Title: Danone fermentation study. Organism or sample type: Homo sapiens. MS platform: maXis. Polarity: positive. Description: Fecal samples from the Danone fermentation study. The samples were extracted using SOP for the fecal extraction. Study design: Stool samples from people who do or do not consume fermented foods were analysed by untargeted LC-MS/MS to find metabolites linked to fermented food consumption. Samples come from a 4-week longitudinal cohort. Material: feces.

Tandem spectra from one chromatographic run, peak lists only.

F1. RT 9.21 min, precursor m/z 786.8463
major:
764.1956	764.5326	764.8638	765.1945
moderate:
87.0454	226.9498	281.1727	362.9279	365.1406	647.2523	704.9642	732.9690	756.4877	756.9795	762.4899	763.0074	763.8510	764.4578	765.0909	765.5283	765.8570	777.5259	783.1942	783.5359	783.8594	784.5187
minor:
200.9516	218.9252	226.1634	310.8347	337.0985	446.7158	764.3032	764.7098	767.8886	784.9825

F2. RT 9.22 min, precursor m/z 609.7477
major:
609.7495
moderate:
200.9484	226.9469	590.0736	590.4005	590.7383
minor:
81.0308	117.0963	157.1045	158.9697	216.9234	226.9227	233.1157	268.1877	269.8682	293.2170	336.9277	337.0983	438.2689	440.9536	447.2946	548.4941	579.3916	580.0339	590.8442	602.7571	605.2476	607.3658	608.0634	608.1064

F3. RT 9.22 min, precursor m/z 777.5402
major:
777.5347
moderate:
226.9487	774.1741	775.0621	775.5674
minor:
90.9715	140.0569	157.1187	158.9600	185.8897	200.9579	215.1277	233.2272	235.1597	244.1710	265.9689	268.9597	286.9045	352.8017	382.9330	401.9474	415.0783	472.8955	476.2920	509.2890	524.7986	561.9435	632.4299	713.3353	753.3002	753.9676	757.0134	773.5286	773.8506	774.5638	774.8674

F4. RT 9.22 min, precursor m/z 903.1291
major:
873.6017	874.1058	903.1241
moderate:
226.9486	587.5614	874.6097	875.1003	899.9584	900.6618	901.6180
minor:
158.9659	164.9220	291.2142	321.8675	421.8010	430.9120	498.8974	534.8726	546.3886	566.8420	566.8831	588.5504	676.0975	815.5374	837.0033	872.5987	873.1132	880.2744	880.6011	880.9397	881.0600	881.2617	898.9371	899.6601	900.0173	900.1558

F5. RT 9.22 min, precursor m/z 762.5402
major:
762.5318
moderate:
117.0909	157.1255	226.9455	233.1777	284.8154	325.2165	409.2587	447.3011	467.3087	496.3426	525.3491	619.4058	641.4340	737.4966	738.5117	739.4993	740.0281	756.8681	758.5093	760.0332

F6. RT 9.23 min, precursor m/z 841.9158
major:
841.9169
moderate:
87.0443	158.9664	184.8871	203.1246	226.9528	362.9268	430.9157	566.8893	756.4925	820.5452	821.0549	821.5526	822.5814	839.8333	839.9276	840.2809
minor:
200.1303	294.9373	389.2556	488.3257	502.2990	534.3367	731.0881	765.5302	769.0311	792.5314	814.5407	822.2534	835.9628	839.6052	839.9995

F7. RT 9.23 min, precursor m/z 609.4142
major:
609.4139
moderate:
590.0643
minor:
81.0308	87.0436	101.0998	115.0737	171.0970	186.1160	200.9548	216.9181	226.9497	244.1622	247.8351	287.1868	336.9246	338.1014	404.9149	496.8521	548.1290	590.4131	590.7278	604.9142	606.4338	607.3334	607.3988

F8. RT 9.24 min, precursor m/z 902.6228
major:
902.6252
moderate:
226.9520	873.5967	874.1050	900.6403
minor:
117.0926	158.9636	175.1301	329.1955	362.9188	389.2444	430.9244	445.2741	498.8980	503.3116	505.3269	563.3796	566.8882	582.7043	588.5449	764.5333	777.5436	828.0913	831.4606	842.2387	853.5515	857.1620	874.0397	874.6025	889.8881	899.1242	899.2651	899.5982	899.7041	900.1539	901.1011

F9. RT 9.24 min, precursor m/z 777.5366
major:
777.5333
moderate:
226.9472	775.0546
minor:
90.9798	140.0683	148.8963	158.9668	164.9234	200.9506	258.1767	293.7041	294.9354	297.9698	301.2003	320.8788	335.1941	352.7569	473.1553	505.3541	574.3778	583.3912	670.7888	710.1376	731.5197	756.5181	757.0138	758.0134	765.9066	771.2249	773.5213	773.8592	774.1801	774.5168	775.4961	775.5566	775.7325

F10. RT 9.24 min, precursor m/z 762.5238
major:
762.5215
moderate:
101.0703	117.0908	157.1237	158.9623	175.1338	226.9498	305.8667	325.2139	380.2418	447.2882	467.3146	505.3395	524.3249	554.3756	554.8807	679.4587	737.5105	757.5302	758.9183	759.2094	760.0264	760.5175

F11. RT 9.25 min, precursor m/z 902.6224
major:
902.6223
moderate:
900.1430	900.6431
minor:
198.1142	226.9510	273.1874	313.2038	362.9223	430.9135	498.8932	504.3417	505.3388	587.5518	679.4469	737.5034	834.0471	857.1838	872.5701	873.1058	873.6102	874.1092	874.6257	875.1141	878.5758	880.2803	880.6191	890.7926	898.6020	898.6749	898.9336	899.1249	899.6426	899.9470

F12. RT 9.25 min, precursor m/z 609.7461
major:
609.7472
minor:
117.0915	158.9677	200.9545	226.9498	228.8300	233.1757	235.1543	267.1756	353.8036	409.2735	438.2917	447.3057	551.1121	590.0767	590.7414	607.7631

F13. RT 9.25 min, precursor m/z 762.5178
major:
762.5113
moderate:
99.0796	158.9642	175.1328	226.9518	255.1561	286.8643	389.2530	409.2690	447.2922	496.3296	496.8568	505.3276	525.3473	554.3781	583.3996	583.8947	621.4305	679.4503	737.4973	739.5069	740.0026	760.0383	760.5315

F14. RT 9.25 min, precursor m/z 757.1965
major:
87.0439	99.0796	101.0959	117.0905	157.1237	186.1210	215.1467	226.9477	233.1730	244.1613	247.8279	267.1774	325.2202	325.8841	380.2482	389.2502	409.2658	438.2855	447.2881	467.3103	487.3220	496.3307	496.8333	525.8485	554.3762	621.4211	679.4623	680.4698	729.5052	737.5010	738.4883	739.5164	753.5204	754.5559
moderate:
438.7937	583.3890

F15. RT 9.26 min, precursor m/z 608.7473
major:
608.7441
moderate:
158.9651	186.1179	200.9521	226.9551	244.1561	247.8250	267.1778	268.9598	329.1977	336.9267	337.1011	401.9375	472.9006	505.3324	590.3916	604.0781	605.3843

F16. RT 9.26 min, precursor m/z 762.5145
major:
762.5099
moderate:
99.0807	157.1257	226.9507	325.2176	447.2945	525.3475	554.3700	621.4115	679.4540	737.4971	739.5020	760.0325	760.5285
minor:
115.0735	286.8566	371.2433	402.9404	438.2903	496.3260	525.8568	584.3987	756.8767

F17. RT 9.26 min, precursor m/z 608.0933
major:
81.0319	117.0898	157.1021	186.1245	200.9509	267.1778	332.2205	447.2959	496.3281	503.3185	505.3347	563.3687	605.4247

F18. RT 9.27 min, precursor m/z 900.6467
major:
216.9243	226.9492	447.2915	505.3435	563.3785	587.5472	679.4638	841.9086	842.2546
moderate:
158.9635	184.8912	244.1638	271.1566	313.1927	389.2477	430.9052	564.3770	621.4230	735.4907	737.5069	795.5255	796.5569	814.5390	838.0841	840.8968	841.5663	841.9559	842.5857	853.5779	854.6065	896.6503	898.9508

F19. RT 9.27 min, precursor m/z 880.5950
major:
880.5963
moderate:
200.9553	217.1096	226.9516	255.1561	461.2699	611.4094	737.5214	806.5800	807.0690	807.5665	820.5380	822.2324	835.5726	836.5944	837.0732	843.5569	844.0575	844.5472	845.0086	845.5618	878.1418	878.5841	878.6260
minor:
80.9464	216.9263	457.8294	520.3242	545.9633	741.1641	756.5325	764.1982	797.8365	845.0656	858.2404	860.2350

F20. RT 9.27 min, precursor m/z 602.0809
major:
158.9623	226.9501	599.7332
moderate:
80.9452	81.0296	90.9732	185.0021	215.1389	228.8188	233.1732	247.1517	267.1700	284.8132	285.8542	286.8588	294.9378	298.9695	351.7216	362.9234	365.1505	379.2535	389.2581	390.2589	408.2754	409.2467	429.2885	430.9168	438.3029	447.2949	480.8143	488.7753	489.3178	525.8626	545.8467	569.3922	599.3824

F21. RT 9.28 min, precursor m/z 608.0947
major:
81.0318	117.0913	157.1042	226.9525	244.1647	247.8287	267.1778	305.8730	325.2180	331.2194	371.2428	447.2973	505.3301	563.3902	564.3813	604.4148	604.8809	605.4151	608.0948

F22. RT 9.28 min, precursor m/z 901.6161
major:
901.6175
moderate:
117.0891	226.9496	447.2903	505.3353	563.3725	587.5491	619.3988	621.4152	677.4482	679.4662	737.5076	796.5472	841.9180	842.5904	853.5841	872.5774	873.0859	873.6010	880.9497	899.6437	899.9216
minor:
99.0796	186.1228	430.9094	545.3690	622.4221	735.5101	795.5680	806.5425	899.2857	899.5898

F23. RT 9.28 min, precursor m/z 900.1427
major:
226.9507	362.9257	389.2489	447.2915	621.4179	679.4612	737.4985	795.5495	842.2452	900.1470
moderate:
90.9791	117.0904	157.1232	186.1202	252.8758	352.8162	505.3312	563.3840	735.4859	841.5623	841.9236	842.5991	880.2854	897.1024

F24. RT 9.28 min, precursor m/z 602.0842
major:
158.9644	226.9523	409.2681	496.3298	599.4121	599.7311	600.0668
moderate:
80.0272	81.0289	90.9771	117.0886	175.1132	184.8886	228.8145	233.1710	244.1674	247.8360	287.2039	302.2070	305.8793	306.2109	311.6944	322.2052	331.2114	332.9149	362.9251	371.2410	379.2403	389.2567	447.2904	462.9861	599.0515	599.3490	600.3924

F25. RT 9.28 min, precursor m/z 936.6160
major:
902.6316	903.1259	903.6237
moderate:
158.9645	226.9495	362.9305	430.9223	901.6097	902.0543	902.1176	904.1326	904.6206
minor:
164.9241	184.8854	273.1702	294.9360	320.8633	342.8497	456.8552	566.9102	634.8682	702.8708	800.9570	835.5694	845.8196	850.5739	864.6229	873.5878	893.5916	900.6104	905.2689	932.1082	932.5914	932.6421	933.1008	933.6620

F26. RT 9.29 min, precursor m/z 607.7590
major:
117.0914	247.8313	248.1612	267.1779	389.2528	447.2951	505.3343	604.4050
moderate:
99.0796	186.1227	200.9536	213.1072	233.1789	273.1852	305.8702	380.2496	387.2418	563.3790	583.3926	589.7242

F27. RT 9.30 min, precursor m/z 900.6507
major:
226.9479	621.4184	795.5430	900.6481
moderate:
186.1236	215.1470	389.2466	447.2933	448.2962	503.3191	505.3315	563.3779	622.4159	677.4443	679.4556	737.4930	841.5779	841.9108	842.5971	853.5886	872.5751	898.5698	898.9392	899.1345

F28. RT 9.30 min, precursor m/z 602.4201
major:
81.0318	90.9766	99.0790	117.0901	157.1185	186.1251	226.9510	228.8185	248.1637	267.1807	302.2056	331.2306	362.9281	380.2444	409.2655	467.3145	599.4005	599.7322	600.0601	600.7419
moderate:
158.9648	175.1342	244.1658	247.8203	305.8699	350.2113	371.2361	389.2537	447.2960	458.3023	488.7758	496.3332	554.8744	561.3680	599.0714	600.4001

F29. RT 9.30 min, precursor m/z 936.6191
major:
902.6248	903.1250	903.6255
moderate:
158.9628	226.9492	362.9258	430.9152	894.1334	901.6140	902.1160	904.1316	904.6416	932.1329	936.6104
minor:
268.8251	273.1717	321.8817	561.3630	596.8956	634.8779	666.8592	668.7300	671.9601	702.8666	735.8013	764.5228	864.7549	867.8063	869.6676	880.6182	903.0409	904.3097	904.6121	905.1335	914.1406	932.6480

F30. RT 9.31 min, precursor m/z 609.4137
major:
609.4141
minor:
81.0310	117.0923	186.1225	215.1432	226.9549	244.1662	247.8308	267.1776	273.1815	302.2071	389.2463	409.2648	438.2902	447.2938	563.3851

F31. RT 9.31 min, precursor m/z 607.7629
major:
81.0308	99.0797	117.0878	186.1257	215.1425	233.1678	244.1653	247.8325	248.1625	267.1777	273.1874	305.8744	329.1923	331.2047	337.1020	389.2501	409.2639	447.2902	503.3174	506.3403	563.3753	564.3881

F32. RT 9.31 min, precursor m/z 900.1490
major:
621.4202	737.5062	900.1518
moderate:
117.0906	226.9513	233.1745	331.2130	371.2433	387.2376	389.2487	429.2812	430.9121	445.2817	447.2984	505.3384	506.3389	563.3769	564.3660	603.4063	677.4384	679.4614	680.4592	735.4832	795.5418	841.5789	841.9272	842.2552	853.5958	872.5620	880.6233	897.1086

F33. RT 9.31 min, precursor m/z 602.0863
major:
81.0305	99.0816	158.9639	226.9476	228.8167	247.8283	267.1685	331.2137	362.9226	380.2460	389.2479	430.9193	438.2864	447.2923	505.3488	525.3603	599.3967	599.7344	600.0775
moderate:
101.0936	117.0889	157.1263	215.1480	233.1768	244.1678	284.8704	351.2285	363.9117	371.2446	437.2851	467.3097	496.3296	554.3729	563.3721	599.0616	600.4162

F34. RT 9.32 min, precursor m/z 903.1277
major:
903.1282
moderate:
900.1492	901.6183
minor:
226.9525	430.9104	447.2942	505.3368	563.3785	621.4194	737.5062	872.5818	873.0846	873.5881	900.6527	901.1570

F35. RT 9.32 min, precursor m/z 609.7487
major:
609.7489
minor:
81.0326	99.0803	117.0902	186.1218	233.1707	247.8271	267.1775	325.2193	329.1926	331.2043	389.2522	409.2686	447.2901	503.3200	505.3356	525.8585	563.3723

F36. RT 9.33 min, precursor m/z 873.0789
major:
873.0812
moderate:
849.5778	850.0753	870.0999	870.6035	871.1015
minor:
87.0431	136.1009	139.0732	142.9453	200.1248	215.1426	226.9514	341.1885	362.9241	430.9129	447.2925	559.5126	566.8862	647.3904	762.5297	792.9490	797.5536	820.5516	821.0645	821.5620	823.5430	832.9663	843.5630	844.0658	844.5659	850.5829	851.0779	869.9816	870.7270	870.8619

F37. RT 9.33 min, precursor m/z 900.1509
major:
447.2933	563.3756	737.5032	900.1492
moderate:
175.1334	226.9512	313.2003	360.2562	371.2418	389.2477	430.9113	503.3157	505.3326	619.3971	621.4185	622.4195	677.4438	679.4577	680.4691	735.4890	795.5488	841.5823	841.8882	842.2483	853.5939	872.5924	873.0719	880.9653	892.6434

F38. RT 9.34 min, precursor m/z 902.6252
major:
902.6255
minor:
175.1331	226.9519	389.2705	505.3358	621.4187	679.4645	737.5023	872.5793	873.0762	873.5803	899.6334	900.1491	900.6519

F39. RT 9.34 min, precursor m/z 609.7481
major:
609.7480
minor:
99.0811	117.0906	215.1496	247.8279	267.1802	325.2227	380.2517	389.2474	409.2682	447.2908	505.3403	506.3436	561.3607	563.3782

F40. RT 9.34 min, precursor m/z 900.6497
major:
563.3726	621.4174	679.4554	900.6472
moderate:
81.0307	115.0784	157.0996	226.9509	233.1737	255.1585	313.1967	331.2094	387.2355	389.2478	447.2963	505.3380	564.3840	680.4634	737.5043	738.5137	795.5364	796.5549	851.5738	853.5848	872.5806	873.0823	898.9523	899.1379
